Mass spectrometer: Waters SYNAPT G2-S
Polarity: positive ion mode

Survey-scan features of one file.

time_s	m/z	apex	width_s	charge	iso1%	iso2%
23	326.376	5.4e2	11	-	-	-
34	610.181	8.1e2	47	-	-	-
35	297.922	7.7e3	3	-	-	-
35	271.059	4.2e3	3	-	-	-
38	302.917	3.2e3	7	1	6	45
39	832.237	8.4e2	40	-	-	-
42	134.060	8.7e3	6	-	-	-
42	351.016	1.0e3	4	-	-	-
43	187.123	3.9e3	3	-	-	-
44	833.233	6.5e2	13	1	82	-
44	125.059	5.6e2	7	-	-	-
45	258.279	5.6e2	4	-	-	-
48	182.128	5.5e2	8	-	-	-
49	362.370	5.1e2	16	-	-	-
55	760.218	8.5e2	49	-	-	-
55	217.104	7.1e2	7	-	-	-
57	486.504	9.0e2	5	-	-	-
57	760.225	6.4e2	10	-	-	-
59	139.914	4.9e2	3	-	-	-
64	153.066	7.8e2	5	-	-	-
65	136.039	1.6e3	4	-	-	-
75	167.092	7.6e2	4	-	-	-
78	154.097	2.0e3	3	-	-	-
78	136.086	5.7e2	3	-	-	-
79	159.007	1.5e3	5	-	-	-
79	143.030	8.0e2	5	-	-	-
83	256.963	6.4e2	28	-	-	-
84	684.193	1.1e3	10	-	-	-
87	486.501	1.2e3	112	-	-	-
94	710.201	6.4e2	14	-	-	-
99	139.050	7.7e2	4	-	-	-
100	150.055	7.9e2	5	-	-	-
103	177.102	2.8e3	4	1	14	-
103	751.228	8.4e2	16	-	-	-
107	114.066	8.4e3	4	-	-	-
107	152.022	1.3e3	4	-	-	-
109	149.107	1.4e3	5	1	13	-
109	142.086	5.2e2	11	-	-	-
112	833.237	7.5e2	37	-	-	-
113	166.072	2.2e3	6	1	8	-
